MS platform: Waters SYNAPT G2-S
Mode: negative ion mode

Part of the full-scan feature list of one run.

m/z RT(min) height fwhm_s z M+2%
213.114 3.75 3.1e2 7 - -
598.127 3.75 2.8e2 39 - -
189.128 3.75 2.8e2 9 - -
674.152 3.76 3.3e3 4 1 -
879.220 3.76 1.9e3 5 1 -
258.992 3.76 1.6e3 6 - -
462.053 3.76 1.4e3 5 - -
307.134 3.76 1.4e3 7 - -
164.072 3.76 1.3e3 13 - -
616.275 3.76 1.3e3 4 - -
405.178 3.76 1.1e3 10 - -
344.117 3.76 9.6e2 9 1 -
895.192 3.76 9.5e2 6 - -
107.050 3.76 8.4e2 17 - -
607.131 3.76 7.4e2 18 - -
385.186 3.76 6.9e2 5 - -
385.152 3.76 5.5e2 8 - -
469.075 3.76 4.7e2 4 - -
429.176 3.76 4.3e2 12 - -
381.159 3.76 4.0e2 7 - -
595.295 3.76 4.0e2 4 - -
266.106 3.76 3.8e2 6 - -
205.008 3.76 3.2e2 24 - -
220.992 3.76 3.2e2 18 - -
520.184 3.76 3.2e2 11 - -
241.145 3.76 3.1e2 6 - -
306.920 3.76 3.1e2 14 - -
499.218 3.76 2.9e2 4 - -
660.179 3.76 2.8e2 7 - -
379.213 3.78 4.0e3 4 1 -
383.171 3.78 3.7e3 4 - -
271.062 3.78 3.1e3 6 - -
547.147 3.78 3.0e3 5 1 -
193.035 3.78 2.8e3 4 - -
336.149 3.78 1.6e3 17 1 -
271.119 3.78 8.2e2 3 - -
214.965 3.78 5.2e2 22 - -
227.129 3.78 5.0e2 10 - -
320.936 3.78 3.8e2 9 - -
595.134 3.78 2.6e2 17 - -
865.220 3.80 4.0e3 4 1 -
123.045 3.80 3.1e3 24 - -
660.147 3.80 1.9e3 7 1 -
887.205 3.80 1.5e3 5 - -
303.137 3.80 6.9e2 6 - -
829.329 3.80 5.5e2 4 - -
1084.287 3.80 4.8e2 7 - -
676.113 3.80 3.9e2 8 - -
241.087 3.81 3.0e3 6 - -
399.109 3.81 9.5e2 5 - -
425.144 3.81 9.1e2 4 1 -
381.179 3.81 5.3e2 8 - -
364.998 3.81 4.1e2 39 - -
817.293 3.81 3.7e2 6 - -
103.004 3.81 3.5e2 9 - -
444.194 3.81 3.5e2 21 - -
439.102 3.83 5.3e3 7 1 -
242.140 3.83 4.8e3 6 - -
113.024 3.83 4.7e3 6 - -
873.201 3.83 3.7e3 5 1 -
485.108 3.83 3.4e3 6 1 -
636.178 3.83 3.0e3 6 1 -
807.346 3.83 2.8e3 6 - -
517.046 3.83 1.9e3 5 - -
501.075 3.83 1.3e3 5 - -
355.119 3.83 1.1e3 5 - -
455.075 3.83 1.1e3 7 - -
888.156 3.83 7.7e2 5 - -
839.260 3.83 7.5e2 5 - -
188.010 3.83 7.1e2 33 - -
473.214 3.83 5.9e2 4 - -
121.029 3.83 5.8e2 6 - -
236.056 3.83 4.8e2 7 - -
447.156 3.83 4.6e2 6 - -
627.119 3.83 3.9e2 7 - -
643.113 3.83 3.8e2 5 - -
227.038 3.83 3.7e2 17 - -
537.075 3.83 3.7e2 6 - -
361.188 3.83 3.3e2 6 - -
851.242 3.85 3.5e3 5 - -
243.124 3.85 1.1e3 7 - -
549.258 3.85 7.9e2 5 - -
865.255 3.85 7.6e2 5 - -
363.167 3.85 4.3e2 6 - -
387.203 3.88 3.3e3 4 - -
245.139 3.88 3.2e3 7 - -
447.131 3.88 2.8e3 5 - -
801.298 3.88 2.7e3 5 1 -
218.049 3.88 1.3e3 10 - -
455.097 3.88 1.0e3 4 - -
346.134 3.88 5.1e2 10 - -
124.048 3.88 3.0e2 23 - -
256.156 3.89 5.0e3 6 1 -
401.182 3.89 3.6e3 6 1 -
193.035 3.89 3.6e3 5 1 -
186.114 3.89 3.5e3 5 - -
449.147 3.89 2.2e3 5 - -
204.005 3.89 2.0e3 26 - -
287.150 3.89 1.6e3 8 - -
309.102 3.89 3.7e2 29 - -
322.129 3.91 2.2e3 4 - -
399.167 3.91 1.7e3 4 - -
204.998 3.91 1.4e3 20 - -
403.198 3.91 1.2e3 8 1 -
495.180 3.91 9.2e2 5 - -
197.082 3.91 7.0e2 5 - -
268.120 3.91 5.1e2 6 - -
323.161 3.91 3.2e2 4 - -
459.088 3.91 3.2e2 11 - -
473.201 3.91 2.6e2 6 - -
559.151 3.91 2.6e2 15 - -
285.182 3.93 4.0e3 5 - -
191.075 3.93 1.3e3 4 - -
577.121 3.93 4.7e2 23 - -
491.120 3.93 4.0e2 6 - -
469.079 3.93 3.6e2 5 - -
527.049 3.93 3.5e2 46 - -
671.224 3.93 2.7e2 9 - -
251.129 3.95 2.7e3 5 - -
347.135 3.95 1.6e3 5 - -
184.098 3.95 8.2e2 4 - -
174.956 3.95 7.6e2 8 - -
387.130 3.95 7.5e2 6 - -
543.047 3.95 3.4e2 20 - -
363.076 3.95 3.3e2 21 - -
345.120 3.95 3.0e2 5 - -
229.145 3.95 2.6e2 7 - -
503.120 3.96 3.9e3 4 1 -
591.174 3.96 3.2e3 4 1 18
282.135 3.96 2.9e3 5 - -
418.209 3.96 2.4e3 4 - -
199.098 3.96 1.3e3 5 - -
349.187 3.96 1.0e3 6 - -
547.147 3.96 9.3e2 4 - -
253.051 3.96 8.3e2 4 - -
411.079 3.96 7.8e2 5 - -
329.068 3.96 6.7e2 5 - -
315.194 3.96 5.5e2 5 - -
283.157 3.96 4.2e2 9 - -
233.120 3.96 2.7e2 7 - -
146.961 3.96 2.6e2 4 - -
348.149 3.98 2.2e3 13 1 -
347.172 3.98 1.8e3 4 - -
342.241 3.98 1.0e3 4 - -
457.119 3.98 8.9e2 6 - -
247.155 3.98 8.8e2 7 - -
446.204 3.98 6.7e2 5 - -
270.136 3.98 6.5e2 5 - -
527.084 3.98 3.0e2 4 - -
285.135 3.98 2.9e2 37 - -
256.156 4.00 3.5e3 6 - -
391.199 4.00 4.9e2 6 - -
173.082 4.00 4.2e2 6 - -
526.235 4.00 3.5e2 13 - -
441.177 4.00 3.2e2 20 - -
465.198 4.01 4.1e3 5 - -
167.071 4.01 4.0e3 5 - -
380.175 4.01 2.7e3 20 - -
276.088 4.01 2.3e3 5 - -
361.187 4.01 2.0e3 5 - -
475.088 4.01 1.9e3 7 1 -
215.129 4.01 1.1e3 6 - -
593.190 4.01 9.1e2 5 - -
266.140 4.01 7.5e2 7 - -
240.125 4.01 7.2e2 6 - -
316.124 4.01 4.6e2 4 - -
285.170 4.01 3.9e2 9 - -
286.167 4.01 3.6e2 4 - -
355.052 4.01 3.3e2 5 - -
475.161 4.01 2.9e2 14 - -
459.224 4.01 2.7e2 5 - -
284.028 4.01 2.6e2 9 - -
447.131 4.03 5.2e3 5 1 -
373.151 4.03 2.8e3 5 1 -
225.053 4.03 2.2e3 6 - -
413.150 4.03 1.9e3 5 1 -
419.167 4.03 1.5e3 6 - -
287.186 4.03 1.0e3 8 - -
271.051 4.03 1.0e3 9 - -
577.156 4.03 8.5e2 5 - -
461.073 4.03 8.4e2 8 - -
306.138 4.03 6.5e2 6 - -
351.011 4.03 4.6e2 7 - -
395.136 4.03 4.3e2 8 - -
277.067 4.03 4.1e2 8 - -
451.108 4.03 3.7e2 6 - -
397.176 4.03 3.2e2 5 - -
433.207 4.03 2.9e2 9 - -
170.082 4.06 5.1e3 5 1 -
169.087 4.06 3.5e3 7 - -
218.086 4.06 1.8e3 5 - -
567.182 4.06 1.5e3 5 - -
461.110 4.06 1.4e3 6 1 -
435.133 4.06 1.3e3 6 1 -
319.140 4.06 1.2e3 6 - -
143.108 4.06 9.7e2 6 - -
385.150 4.06 4.8e2 6 - -
265.003 4.06 4.3e2 5 - -
683.258 4.08 4.1e3 3 - -
242.140 4.08 2.9e3 6 1 -
551.212 4.08 2.8e3 5 - -
321.156 4.08 2.7e3 5 1 -
185.119 4.08 2.6e3 8 1 -
175.025 4.08 2.3e3 6 - -
113.024 4.08 1.9e3 8 - -
165.092 4.08 1.5e3 6 - -
123.082 4.08 9.9e2 6 - -
582.162 4.08 9.0e2 3 - -
425.183 4.08 8.5e2 8 - -
317.196 4.08 5.3e2 11 - -
333.156 4.08 3.2e2 11 - -
141.092 4.08 3.2e2 7 - -
363.107 4.09 1.9e3 6 - -
401.183 4.09 1.5e3 7 - -
347.135 4.09 1.5e3 4 - -
507.149 4.09 1.2e3 5 - -
409.113 4.09 9.0e2 4 - -
280.120 4.09 8.2e2 4 - -
271.156 4.09 7.5e2 16 - -
259.155 4.09 6.5e2 9 - -
271.117 4.09 4.1e2 9 - -
287.023 4.09 4.0e2 9 - -
552.273 4.09 3.7e2 4 - -
526.046 4.09 3.3e2 12 - -
259.028 4.09 2.9e2 11 - -
411.167 4.09 2.7e2 10 - -
399.167 4.11 1.0e3 4 - -
332.082 4.11 6.8e2 4 - -
415.198 4.11 5.3e2 8 - -
536.183 4.11 4.7e2 13 - -
241.108 4.11 4.0e2 10 - -
611.142 4.11 3.6e2 23 - -
214.967 4.11 3.2e2 11 - -
255.162 4.11 3.0e2 11 - -
418.210 4.13 3.1e3 4 - -
184.098 4.13 2.8e3 4 - -
429.213 4.13 1.1e3 5 1 -
228.124 4.13 9.0e2 4 - -
477.104 4.13 6.0e2 8 - -
213.113 4.13 4.6e2 11 - -
411.079 4.13 4.4e2 8 - -
471.087 4.13 2.6e2 6 - -
389.146 4.15 3.0e3 9 - -
186.113 4.15 1.3e3 5 - -
375.166 4.15 1.2e3 5 - -
383.171 4.15 1.1e3 5 - -
196.098 4.15 1.1e3 7 - -
193.036 4.15 1.0e3 4 - -
267.030 4.15 6.2e2 21 - -
294.138 4.15 5.8e2 19 - -
491.084 4.15 4.7e2 12 - -
517.133 4.15 3.6e2 4 - -
519.154 4.15 3.5e2 4 - -
479.086 4.15 3.3e2 11 - -
169.123 4.15 2.9e2 10 - -
315.181 4.15 2.8e2 23 - -
335.171 4.15 2.6e2 9 - -
445.206 4.15 2.6e2 25 - -
203.082 4.15 2.6e2 15 - -
266.104 4.16 2.8e3 4 - -
449.110 4.16 2.5e3 6 1 -
305.125 4.16 1.9e3 4 - -
297.099 4.16 1.7e3 4 - -
239.129 4.16 1.6e3 5 - -
307.130 4.16 8.4e2 4 - -
281.104 4.16 4.9e2 7 - -
281.139 4.16 4.3e2 10 - -
219.139 4.18 2.1e3 4 - -
139.077 4.18 1.9e3 4 - -
346.987 4.18 1.1e3 22 - -
405.214 4.18 1.1e3 4 - -
201.128 4.18 1.1e3 4 - -
331.118 4.18 1.0e3 4 - -
289.130 4.18 9.6e2 6 - -
199.098 4.18 8.5e2 7 - -
404.213 4.18 7.2e2 4 - -
299.057 4.18 5.8e2 7 - -
463.127 4.18 4.8e2 7 - -
332.117 4.18 4.0e2 5 - -
637.143 4.18 3.7e2 14 - -
253.039 4.18 3.5e2 19 - -
229.018 4.18 2.9e2 38 - -
201.114 4.20 9.2e2 6 - -
455.152 4.20 7.9e2 6 - -
138.069 4.20 7.1e2 6 - -
405.177 4.20 7.0e2 11 - -
282.097 4.20 6.3e2 6 - -
511.124 4.20 6.2e2 3 - -
435.224 4.20 5.4e2 9 - -
242.043 4.20 4.1e2 5 - -
268.119 4.20 4.0e2 6 - -
173.082 4.21 2.3e3 5 - -
377.182 4.21 1.2e3 6 - -
129.092 4.21 1.1e3 5 - -
297.170 4.21 3.1e2 9 - -
206.028 4.21 2.6e2 7 - -
515.087 4.24 4.8e3 18 1 18
273.008 4.24 1.4e3 26 1 -
251.129 4.24 1.3e3 7 - -
371.172 4.24 1.2e3 5 - -
429.173 4.24 5.2e2 5 - -
527.050 4.24 4.9e2 8 - -
162.023 4.24 3.2e2 27 - -
449.204 4.24 2.6e2 23 - -
389.145 4.26 3.9e3 5 1 6
184.098 4.26 1.7e3 8 - -
625.142 4.26 1.4e3 17 1 -
243.124 4.26 1.1e3 6 - -
473.110 4.26 8.8e2 7 - -
411.129 4.26 7.9e2 5 - -
324.042 4.26 6.2e2 5 - -
291.066 4.26 3.0e2 4 - -
404.174 4.26 2.9e2 21 - -
432.224 4.26 2.6e2 8 - -
353.034 4.26 2.6e2 13 - -
311.056 4.28 2.3e3 4 1 -
1035.206 4.28 1.3e3 4 - -
268.038 4.28 1.3e3 7 - -
736.157 4.28 1.2e3 4 1 -
359.172 4.28 1.1e3 7 - -
347.171 4.28 8.6e2 5 - -
337.034 4.28 8.4e2 5 - -
585.089 4.28 5.5e2 4 - -
786.173 4.28 4.8e2 4 1 -
295.155 4.28 3.7e2 6 - -
254.104 4.28 3.6e2 4 - -
539.081 4.28 3.3e2 8 - -
360.169 4.28 2.6e2 7 - -
361.151 4.29 3.1e3 5 1 -
268.156 4.29 1.5e3 5 - -
925.277 4.29 1.3e3 4 - -
626.226 4.29 1.3e3 5 - -
373.150 4.29 9.3e2 4 - -
172.076 4.29 6.1e2 21 - -
127.113 4.29 4.9e2 5 - -
339.203 4.29 4.6e2 4 - -
505.141 4.29 3.5e2 5 - -
301.059 4.29 3.4e2 4 - -
239.035 4.29 3.2e2 14 - -
252.087 4.29 2.8e2 19 - -
453.175 4.31 5.1e3 5 1 5
793.364 4.31 4.1e3 4 - -
254.140 4.31 2.7e3 5 1 -
604.245 4.31 1.9e3 4 1 -
153.092 4.31 1.3e3 5 - -
515.145 4.31 1.1e3 4 - -
252.034 4.31 1.0e3 19 - -
485.113 4.31 7.3e2 4 - -
469.148 4.31 5.7e2 5 - -
259.109 4.31 5.1e2 5 - -
654.262 4.31 4.8e2 4 - -
215.129 4.31 3.9e2 7 - -
311.149 4.31 3.2e2 8 - -
343.090 4.31 2.6e2 17 - -
387.167 4.33 8.8e2 5 - -
219.064 4.33 8.3e2 4 - -
345.155 4.33 7.9e2 6 - -
314.060 4.33 5.6e2 13 - -
277.165 4.33 5.0e2 7 - -
443.193 4.33 4.2e2 9 - -
273.077 4.33 4.0e2 6 - -
429.217 4.33 3.4e2 13 - -
301.166 4.33 3.1e2 10 - -
322.130 4.33 2.8e2 13 - -
299.150 4.33 2.7e2 41 - -
243.081 4.35 2.3e3 4 - -
137.024 4.35 1.8e3 10 - -
433.115 4.35 1.1e3 5 - -
113.024 4.35 8.5e2 10 - -
311.069 4.35 8.1e2 5 - -
201.113 4.35 5.2e2 6 - -
209.093 4.35 4.9e2 4 - -
227.128 4.35 4.0e2 7 - -
337.039 4.35 3.9e2 4 - -
323.059 4.35 3.8e2 24 - -
214.965 4.35 3.5e2 13 - -
277.129 4.36 2.3e3 5 1 -
385.150 4.36 1.8e3 6 - -
292.117 4.36 1.3e3 6 1 -
347.134 4.36 1.1e3 4 - -
113.025 4.36 1.0e3 7 - -
193.035 4.36 6.5e2 7 - -
169.087 4.36 4.7e2 4 - -
157.123 4.36 4.1e2 4 - -
393.159 4.36 4.1e2 10 - -
351.004 4.36 3.6e2 11 - -
237.113 4.36 3.4e2 8 - -
280.074 4.36 3.0e2 4 - -
275.024 4.36 2.6e2 20 - -
425.173 4.38 3.5e3 5 - -
284.151 4.38 1.7e3 5 - -
485.168 4.38 1.7e3 6 1 -
199.097 4.38 1.4e3 8 - -
155.108 4.38 1.3e3 5 - -
244.155 4.38 1.0e3 4 - -
223.061 4.38 7.3e2 7 - -
221.080 4.38 6.3e2 7 - -
242.997 4.38 5.8e2 16 - -
257.101 4.38 5.3e2 5 - -
407.191 4.38 5.3e2 5 - -
